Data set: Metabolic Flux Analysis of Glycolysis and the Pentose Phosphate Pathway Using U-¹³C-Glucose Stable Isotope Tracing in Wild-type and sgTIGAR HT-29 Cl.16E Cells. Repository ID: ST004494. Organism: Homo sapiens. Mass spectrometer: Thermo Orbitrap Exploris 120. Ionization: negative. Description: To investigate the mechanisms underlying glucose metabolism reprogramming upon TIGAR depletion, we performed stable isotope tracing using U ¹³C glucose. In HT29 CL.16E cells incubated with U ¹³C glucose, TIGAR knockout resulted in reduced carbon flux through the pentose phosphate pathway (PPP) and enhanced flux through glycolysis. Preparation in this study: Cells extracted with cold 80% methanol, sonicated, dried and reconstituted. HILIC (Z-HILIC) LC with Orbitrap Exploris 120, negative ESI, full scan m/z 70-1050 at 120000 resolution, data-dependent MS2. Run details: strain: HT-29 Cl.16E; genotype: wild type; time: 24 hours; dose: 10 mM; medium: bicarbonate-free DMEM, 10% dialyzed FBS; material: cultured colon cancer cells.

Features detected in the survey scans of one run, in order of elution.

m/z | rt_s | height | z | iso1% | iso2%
463.0123 | 20 | 3.2e5 | - | - | -
656.9469 | 20 | 3.1e5 | - | - | -
158.9391 | 20 | 3.0e5 | - | - | -
436.9516 | 20 | 2.6e5 | - | - | -
438.9488 | 20 | 2.3e5 | - | - | -
711.4479 | 20 | 2.2e5 | - | - | -
677.4340 | 20 | 1.9e5 | - | - | -
165.0409 | 20 | 1.6e6 | - | - | -
661.4391 | 20 | 1.3e6 | 1 | 57 | 17
623.0647 | 20 | 1.3e6 | 1 | 34 | 92
149.0096 | 20 | 8.4e5 | - | - | -
611.0628 | 20 | 6.4e5 | 1 | 42 | -
564.3442 | 20 | 5.2e5 | - | - | -
534.2627 | 20 | 4.8e5 | - | - | -
225.0072 | 20 | 4.7e5 | - | - | -
627.0584 | 20 | 4.4e5 | - | - | -
441.3012 | 20 | 3.2e5 | - | - | -
325.2173 | 20 | 3.1e5 | - | - | -
447.1198 | 20 | 3.0e5 | - | - | -
351.2329 | 20 | 3.0e5 | - | - | -
659.1659 | 20 | 2.9e5 | - | - | -
723.1783 | 20 | 2.7e5 | - | - | -
822.9320 | 20 | 2.5e5 | - | - | -
402.9905 | 20 | 2.4e5 | - | - | -
465.0088 | 20 | 2.1e5 | - | - | -
429.0509 | 20 | 2.1e5 | - | - | -
463.3793 | 20 | 2.0e5 | - | - | -
240.0629 | 20 | 1.9e5 | - | - | -
91.0221 | 21 | 1.9e6 | - | - | -
543.2964 | 21 | 1.7e6 | 1 | 36 | -
242.1762 | 21 | 1.7e6 | 1 | 13 | -
449.1355 | 21 | 1.5e6 | - | - | -
402.1347 | 21 | 1.1e6 | 1 | 24 | -
321.2066 | 21 | 1.0e6 | - | - | -
628.0362 | 21 | 7.2e5 | 1 | 53 | -
313.0785 | 21 | 6.2e5 | - | - | -
718.4174 | 21 | 5.8e5 | 1 | 41 | -
157.1234 | 21 | 5.5e5 | - | - | -
451.1509 | 21 | 5.2e5 | - | - | -
298.1296 | 21 | 4.1e5 | - | - | -
126.9050 | 21 | 3.4e5 | - | - | -
462.2056 | 21 | 3.1e5 | - | - | -
691.3982 | 21 | 2.9e5 | - | - | -
85.9996 | 21 | 2.7e5 | - | - | -
291.1965 | 21 | 2.7e5 | - | - | -
507.0306 | 21 | 2.6e5 | - | - | -
527.0881 | 21 | 2.3e5 | - | - | -
358.9460 | 21 | 2.1e5 | - | - | -
570.2600 | 21 | 1.3e6 | 1 | 38 | -
507.2881 | 21 | 1.1e6 | - | - | -
558.2602 | 21 | 9.5e5 | 1 | 30 | -
626.0394 | 21 | 9.3e5 | - | - | -
375.1848 | 21 | 8.3e5 | - | - | -
413.3384 | 21 | 6.7e5 | - | - | -
410.2216 | 21 | 5.6e5 | - | - | -
678.3857 | 21 | 5.1e5 | - | - | -
550.2821 | 21 | 4.6e5 | - | - | -
459.2307 | 21 | 4.0e5 | - | - | -
865.5026 | 21 | 3.6e5 | - | - | -
393.2777 | 21 | 2.9e5 | - | - | -
626.5114 | 21 | 2.8e5 | - | - | -
899.3459 | 21 | 2.0e6 | 1 | 70 | 85
116.9286 | 21 | 1.4e6 | - | - | -
434.2660 | 21 | 1.3e6 | 1 | 23 | -
819.5183 | 21 | 9.9e5 | 1 | 67 | -
447.0640 | 21 | 8.8e5 | 1 | 26 | -
225.0076 | 21 | 7.9e5 | - | - | -
429.1946 | 21 | 7.0e5 | - | - | -
567.2857 | 21 | 5.1e5 | - | - | -
547.3073 | 21 | 4.9e5 | 1 | 32 | -
468.9701 | 21 | 3.6e5 | - | - | -
395.2623 | 21 | 3.6e5 | - | - | -
437.2406 | 21 | 3.0e5 | - | - | -
518.9671 | 21 | 2.8e5 | - | - | -
74.9908 | 21 | 2.7e5 | - | - | -
186.1135 | 21 | 2.2e5 | - | - | -
233.1547 | 22 | 1.9e6 | 1 | 23 | -
250.1449 | 22 | 1.8e6 | 1 | 20 | -
911.3463 | 22 | 1.4e6 | 1 | 48 | 72
413.1969 | 22 | 6.5e5 | - | - | -
891.3677 | 22 | 5.6e5 | - | - | -
495.3368 | 22 | 5.4e5 | - | - | -
421.2265 | 22 | 4.4e5 | - | - | -
277.1661 | 22 | 4.4e5 | - | - | -
237.0921 | 22 | 3.6e5 | - | - | -
475.2617 | 22 | 3.5e5 | - | - | -
349.2418 | 22 | 3.3e5 | - | - | -
367.2313 | 22 | 2.8e5 | - | - | -
367.3580 | 22 | 2.2e5 | - | - | -
503.3641 | 22 | 1.8e6 | - | - | -
499.3505 | 22 | 1.6e6 | - | - | -
373.0451 | 22 | 1.5e6 | - | - | -
337.3113 | 22 | 1.2e6 | - | - | -
498.3470 | 22 | 1.2e6 | - | - | -
506.3740 | 22 | 1.1e6 | - | - | -
427.0533 | 22 | 7.9e5 | - | - | -
385.3071 | 22 | 7.7e5 | - | - | -
697.4683 | 22 | 7.4e5 | - | - | -
481.2993 | 22 | 6.6e5 | - | - | -
893.3647 | 22 | 6.2e5 | - | - | -
418.9734 | 22 | 5.9e5 | - | - | -
368.9767 | 22 | 5.7e5 | - | - | -
791.4870 | 22 | 4.5e5 | - | - | -
297.2799 | 22 | 4.0e5 | - | - | -
298.0466 | 22 | 3.3e5 | - | - | -
347.2261 | 22 | 3.1e5 | - | - | -
221.1547 | 22 | 1.9e6 | - | - | -
719.2428 | 22 | 1.8e6 | 1 | 39 | 50
297.0471 | 22 | 1.8e6 | - | - | -
309.2800 | 22 | 1.8e6 | - | - | -
359.1652 | 22 | 1.5e6 | - | - | -
311.2955 | 22 | 1.3e6 | - | - | -
492.0458 | 22 | 1.2e6 | - | - | -
497.3439 | 22 | 1.1e6 | - | - | -
425.0565 | 22 | 9.6e5 | - | - | -
496.3407 | 22 | 9.3e5 | - | - | -
297.3112 | 22 | 8.8e5 | - | - | -
353.2003 | 22 | 7.7e5 | - | - | -
420.1452 | 22 | 7.4e5 | - | - | -
613.5413 | 22 | 6.5e5 | - | - | -
285.0534 | 22 | 5.7e5 | - | - | -
241.0565 | 22 | 5.6e5 | - | - | -
765.2636 | 22 | 5.2e5 | - | - | -
381.2317 | 22 | 4.9e5 | - | - | -
447.2705 | 22 | 4.6e5 | - | - | -
368.2417 | 22 | 4.3e5 | - | - | -
353.3060 | 22 | 3.7e5 | - | - | -
197.1547 | 22 | 3.6e5 | - | - | -
395.2438 | 22 | 1.5e6 | 1 | 30 | -
299.3090 | 22 | 1.1e6 | - | - | -
773.5337 | 22 | 9.3e5 | - | - | -
240.0592 | 22 | 8.2e5 | - | - | -
298.0722 | 22 | 7.5e5 | - | - | -
307.2643 | 22 | 6.9e5 | - | - | -
472.0562 | 22 | 6.7e5 | - | - | -
751.2478 | 22 | 6.1e5 | - | - | -
346.2071 | 22 | 5.6e5 | - | - | -
753.2457 | 22 | 5.4e5 | - | - | -
825.5380 | 22 | 5.2e5 | - | - | -
167.1441 | 22 | 4.6e5 | - | - | -
559.4702 | 22 | 4.5e5 | - | - | -
425.2579 | 22 | 3.9e5 | - | - | -
284.0928 | 22 | 3.6e5 | - | - | -
201.0710 | 23 | 1.5e6 | - | - | -
299.3179 | 23 | 1.5e6 | - | - | -
301.3246 | 23 | 1.2e6 | - | - | -
669.4368 | 23 | 1.2e6 | - | - | -
289.0870 | 23 | 9.6e5 | - | - | -
309.1742 | 23 | 8.7e5 | - | - | -
341.2696 | 23 | 6.8e5 | - | - | -
277.1809 | 23 | 6.1e5 | - | - | -
737.2324 | 23 | 5.1e5 | - | - | -
73.0295 | 23 | 5.1e5 | - | - | -
606.9208 | 23 | 4.6e5 | - | - | -
640.3995 | 23 | 4.2e5 | - | - | -
297.3022 | 23 | 1.6e6 | - | - | -
729.2961 | 23 | 1.3e6 | - | - | -
630.4848 | 23 | 1.1e6 | 1 | 44 | -
686.2936 | 23 | 9.5e5 | - | - | -
863.6700 | 23 | 8.2e5 | - | - | -
295.2956 | 23 | 8.2e5 | - | - | -
753.2962 | 23 | 7.9e5 | - | - | -
266.1473 | 23 | 7.8e5 | - | - | -
75.7000 | 23 | 7.1e5 | - | - | -
295.3046 | 23 | 6.8e5 | - | - | -
727.2810 | 23 | 6.4e5 | - | - | -
256.2319 | 23 | 5.8e5 | - | - | -
296.2989 | 23 | 5.0e5 | - | - | -
845.6740 | 23 | 4.8e5 | - | - | -
585.5099 | 23 | 4.8e5 | - | - | -
298.3144 | 23 | 4.7e5 | - | - | -
75.9219 | 23 | 4.4e5 | - | - | -
96.9598 | 23 | 3.7e5 | - | - | -
561.4862 | 23 | 3.7e5 | - | - | -
89.0244 | 23 | 2.5e5 | - | - | -
818.5914 | 23 | 1.8e6 | - | - | -
847.6171 | 23 | 1.5e6 | 1 | 61 | -
267.2732 | 23 | 1.2e6 | - | - | -
679.2809 | 23 | 1.2e6 | - | - | -
828.6150 | 23 | 1.1e6 | - | - | -
830.6241 | 23 | 1.1e6 | - | - | -
685.2901 | 23 | 1.0e6 | - | - | -
200.0120 | 23 | 1.0e6 | - | - | -
90.0097 | 23 | 8.7e5 | - | - | -
166.0510 | 23 | 6.2e5 | - | - | -
731.2934 | 23 | 5.6e5 | - | - | -
861.6628 | 23 | 5.6e5 | - | - | -
268.2766 | 23 | 4.9e5 | - | - | -
833.6031 | 23 | 4.9e5 | - | - | -
134.8947 | 23 | 4.5e5 | - | - | -
91.0302 | 23 | 1.6e6 | - | - | -
802.5968 | 23 | 1.5e6 | - | - | -
338.2395 | 23 | 1.4e6 | - | - | -
321.2199 | 23 | 1.2e6 | - | - | -
184.9843 | 23 | 1.0e6 | - | - | -
818.6512 | 23 | 5.6e5 | - | - | -
335.2209 | 23 | 5.6e5 | - | - | -
295.2643 | 23 | 5.2e5 | - | - | -
847.6797 | 23 | 4.7e5 | - | - | -
848.6840 | 23 | 4.6e5 | - | - | -
309.2436 | 23 | 4.6e5 | - | - | -
815.6384 | 23 | 4.2e5 | - | - | -
263.2598 | 23 | 4.2e5 | - | - | -
181.0521 | 23 | 4.2e5 | - | - | -
341.3061 | 23 | 3.6e5 | - | - | -
158.0612 | 24 | 1.1e6 | - | - | -
829.6196 | 24 | 9.8e5 | - | - | -
267.2642 | 24 | 8.7e5 | - | - | -
277.1446 | 24 | 7.7e5 | - | - | -
774.5431 | 24 | 7.2e5 | - | - | -
825.6779 | 24 | 6.8e5 | - | - | -
380.3170 | 24 | 6.1e5 | - | - | -
533.4548 | 24 | 6.1e5 | - | - | -
801.5904 | 24 | 6.0e5 | - | - | -
369.2284 | 24 | 5.5e5 | - | - | -
268.1471 | 24 | 5.4e5 | - | - | -
340.2104 | 24 | 5.3e5 | - | - | -
372.2753 | 24 | 4.7e5 | - | - | -
793.5706 | 24 | 1.9e6 | 1 | 46 | -
837.6497 | 24 | 1.2e6 | - | - | -
313.2749 | 24 | 9.7e5 | - | - | -
762.5076 | 24 | 9.2e5 | - | - | -
789.5479 | 24 | 7.8e5 | - | - | -
810.6271 | 24 | 7.6e5 | 1 | 46 | -
152.0353 | 24 | 7.3e5 | - | - | -
368.3169 | 24 | 6.6e5 | - | - | -
849.6872 | 24 | 6.4e5 | - | - | -
270.2833 | 24 | 4.8e5 | - | - | -
237.1166 | 24 | 4.3e5 | - | - | -
781.5958 | 24 | 3.2e5 | - | - | -
839.6611 | 24 | 3.1e5 | - | - | -
357.1495 | 24 | 1.9e6 | 1 | 31 | -
149.0096 | 24 | 1.7e6 | - | - | -
821.6635 | 24 | 1.5e6 | 1 | 45 | -
277.2173 | 24 | 1.3e6 | - | - | -
774.5667 | 24 | 8.1e5 | - | - | -
762.5658 | 24 | 6.8e5 | - | - | -
239.2017 | 24 | 5.9e5 | - | - | -
772.5289 | 24 | 5.9e5 | - | - | -
849.6236 | 24 | 5.9e5 | - | - | -
166.0404 | 24 | 5.5e5 | - | - | -
653.2652 | 24 | 5.3e5 | - | - | -
761.5635 | 24 | 5.1e5 | - | - | -
742.5391 | 24 | 5.0e5 | - | - | -
748.5498 | 24 | 4.0e5 | 1 | 67 | -
112.9856 | 24 | 3.6e5 | - | - | -
356.2628 | 25 | 1.9e6 | 1 | 31 | -
370.2784 | 25 | 1.8e6 | 1 | 24 | -
722.5139 | 25 | 1.6e6 | 1 | 48 | -
776.5798 | 25 | 1.3e6 | - | - | -
832.6297 | 25 | 1.3e6 | - | - | -
836.6445 | 25 | 8.9e5 | - | - | -
791.6270 | 25 | 8.5e5 | 1 | 48 | 109
251.2017 | 25 | 6.4e5 | - | - | -
422.3275 | 25 | 6.0e5 | - | - | -
795.6435 | 25 | 5.6e5 | - | - | -
830.5929 | 25 | 4.8e5 | - | - | -
800.5842 | 25 | 4.8e5 | - | - | -
765.5781 | 25 | 4.8e5 | - | - | -
865.6774 | 25 | 4.7e5 | - | - | -
300.0258 | 25 | 4.3e5 | - | - | -
853.7032 | 25 | 4.0e5 | - | - | -
859.6577 | 25 | 3.3e5 | - | - | -
597.2026 | 25 | 3.2e5 | - | - | -
226.1893 | 25 | 2.9e5 | - | - | -
345.2435 | 25 | 2.3e5 | - | - | -
257.1394 | 25 | 2.2e5 | - | - | -
799.5848 | 25 | 2.2e5 | - | - | -
809.6242 | 25 | 1.7e6 | - | - | -
777.5807 | 25 | 1.5e6 | 1 | 36 | 79
748.5281 | 25 | 1.3e6 | 1 | 53 | 26
803.5988 | 25 | 1.3e6 | - | - | -
762.5293 | 25 | 1.1e6 | 1 | 45 | 72
354.3015 | 25 | 6.3e5 | - | - | -
790.6233 | 25 | 5.8e5 | - | - | -
736.4922 | 25 | 4.8e5 | - | - | -
293.2122 | 25 | 4.4e5 | - | - | -
737.5551 | 25 | 4.3e5 | - | - | -
739.5632 | 25 | 4.0e5 | - | - | -
764.5722 | 25 | 3.9e5 | - | - | -
343.2278 | 25 | 3.8e5 | - | - | -
787.6135 | 25 | 3.8e5 | - | - | -
838.6548 | 25 | 3.7e5 | - | - | -
735.5487 | 25 | 3.5e5 | - | - | -
788.6166 | 25 | 3.1e5 | - | - | -
776.5456 | 25 | 2.9e5 | - | - | -
672.4975 | 25 | 2.7e5 | - | - | -
853.6101 | 25 | 2.1e5 | - | - | -
354.2471 | 25 | 1.6e6 | 1 | 39 | -
831.6268 | 25 | 1.4e6 | - | - | -
788.5444 | 25 | 1.3e6 | - | - | -
819.6550 | 25 | 1.1e6 | 1 | 81 | -
823.6713 | 25 | 1.0e6 | 1 | 54 | -
217.9765 | 25 | 9.9e5 | - | - | -
775.5714 | 25 | 8.5e5 | - | - | -
767.5908 | 25 | 3.7e5 | - | - | -
751.5403 | 25 | 3.4e5 | - | - | -
767.5437 | 25 | 3.0e5 | - | - | -
738.5075 | 25 | 2.8e5 | - | - | -
843.6657 | 25 | 2.5e5 | - | - | -
756.2929 | 25 | 2.3e5 | - | - | -
751.5636 | 25 | 2.2e5 | - | - | -
700.5273 | 25 | 1.9e5 | - | - | -
239.1289 | 25 | 1.8e6 | - | - | -
225.1860 | 25 | 1.7e6 | - | - | -
349.1445 | 25 | 8.1e5 | - | - | -
211.1703 | 25 | 7.5e5 | - | - | -
239.2419 | 25 | 7.0e5 | - | - | -
714.5081 | 25 | 6.2e5 | 1 | 70 | -
248.9733 | 25 | 4.9e5 | - | - | -
237.2352 | 25 | 4.5e5 | - | - | -
326.2701 | 25 | 4.3e5 | - | - | -
362.2911 | 25 | 3.6e5 | - | - | -
339.1813 | 25 | 3.2e5 | - | - | -
441.2705 | 25 | 2.5e5 | - | - | -
778.5606 | 25 | 2.4e5 | - | - | -
559.3338 | 25 | 2.2e5 | - | - | -
240.9134 | 25 | 2.2e5 | - | - | -
202.0743 | 25 | 2.1e5 | - | - | -
138.0197 | 26 | 1.9e6 | - | - | -
135.0452 | 26 | 1.4e6 | - | - | -
144.0455 | 26 | 1.3e6 | - | - | -
185.1547 | 26 | 1.2e6 | - | - | -
295.2279 | 26 | 1.2e6 | - | - | -
319.2279 | 26 | 7.8e5 | - | - | -
151.0401 | 26 | 7.5e5 | - | - | -
789.6203 | 26 | 7.0e5 | - | - | -
817.6476 | 26 | 6.1e5 | - | - | -
283.2279 | 26 | 5.4e5 | - | - | -
281.1733 | 26 | 4.4e5 | - | - | -
341.2752 | 26 | 4.1e5 | - | - | -
343.2817 | 26 | 3.9e5 | - | - | -
106.0411 | 26 | 3.4e5 | - | - | -
237.2263 | 26 | 3.0e5 | - | - | -
312.2545 | 26 | 2.9e5 | - | - | -
364.2260 | 26 | 2.8e5 | - | - | -
301.0154 | 26 | 2.7e5 | - | - | -
373.1445 | 26 | 2.7e5 | - | - | -
351.2155 | 26 | 2.7e5 | - | - | -
287.1502 | 26 | 2.6e5 | - | - | -
351.1238 | 26 | 2.6e5 | - | - | -
802.5631 | 26 | 2.6e5 | - | - | -
136.0166 | 26 | 2.6e5 | - | - | -
413.2091 | 26 | 2.3e5 | - | - | -
350.2158 | 26 | 2.1e5 | - | - | -
355.2854 | 26 | 2.0e5 | - | - | -
121.0295 | 26 | 1.1e6 | - | - | -
168.9894 | 26 | 8.7e5 | - | - | -
255.1967 | 26 | 7.0e5 | - | - | -
207.1390 | 26 | 5.5e5 | - | - | -
317.2122 | 26 | 4.8e5 | - | - | -
765.5414 | 26 | 4.6e5 | - | - | -
223.1703 | 26 | 4.3e5 | - | - | -
763.5110 | 26 | 4.0e5 | - | - | -
285.2435 | 26 | 1.7e6 | - | - | -
804.6050 | 26 | 1.2e6 | - | - | -
224.0564 | 26 | 7.3e5 | - | - | -
229.1809 | 26 | 4.2e5 | - | - | -
209.0853 | 26 | 3.6e5 | - | - | -
273.1708 | 26 | 3.3e5 | - | - | -
382.2963 | 26 | 3.2e5 | - | - | -
211.2106 | 26 | 2.9e5 | - | - | -
94.0047 | 26 | 5.9e5 | - | - | -
314.2160 | 26 | 4.6e5 | - | - | -
388.2705 | 26 | 4.6e5 | - | - | -
780.5913 | 26 | 3.8e5 | - | - | -
267.1965 | 26 | 3.5e5 | - | - | -
273.1344 | 26 | 3.2e5 | - | - | -
314.1035 | 26 | 2.8e5 | - | - | -
773.5658 | 26 | 2.1e5 | - | - | -
410.2347 | 26 | 2.0e5 | - | - | -
285.1344 | 27 | 3.1e5 | - | - | -
224.1656 | 27 | 2.9e5 | - | - | -
716.5201 | 27 | 2.1e5 | - | - | -
265.0843 | 27 | 2.6e5 | - | - | -
181.0771 | 27 | 2.2e5 | - | - | -
243.1602 | 27 | 2.2e5 | - | - | -
197.1547 | 27 | 8.4e5 | - | - | -
167.0615 | 27 | 6.8e5 | - | - | -
313.1810 | 27 | 5.3e5 | - | - | -
328.1190 | 27 | 4.2e5 | - | - | -
281.1429 | 27 | 3.1e5 | - | - | -
257.1395 | 27 | 2.3e5 | - | - | -
183.1390 | 28 | 7.8e5 | 1 | 16 | -
311.2228 | 28 | 7.4e5 | 1 | 19 | -
241.1809 | 28 | 7.1e5 | - | - | -
84.9906 | 28 | 2.9e5 | - | - | -
298.1296 | 28 | 2.8e5 | - | - | -
257.2123 | 28 | 2.7e5 | - | - | -
277.1445 | 28 | 1.4e6 | 1 | 23 | -
230.9969 | 28 | 7.6e5 | - | - | -
315.1967 | 28 | 5.0e5 | - | - | -
179.1659 | 28 | 2.1e5 | - | - | -
182.0095 | 28 | 4.6e5 | - | - | -
356.2807 | 28 | 3.1e5 | - | - | -
129.0557 | 28 | 2.7e5 | - | - | -
181.1726 | 28 | 2.5e5 | - | - | -
183.0047 | 28 | 1.5e6 | - | - | -
253.1234 | 28 | 6.8e5 | 1 | 18 | -
761.5816 | 28 | 5.9e5 | 1 | 50 | -
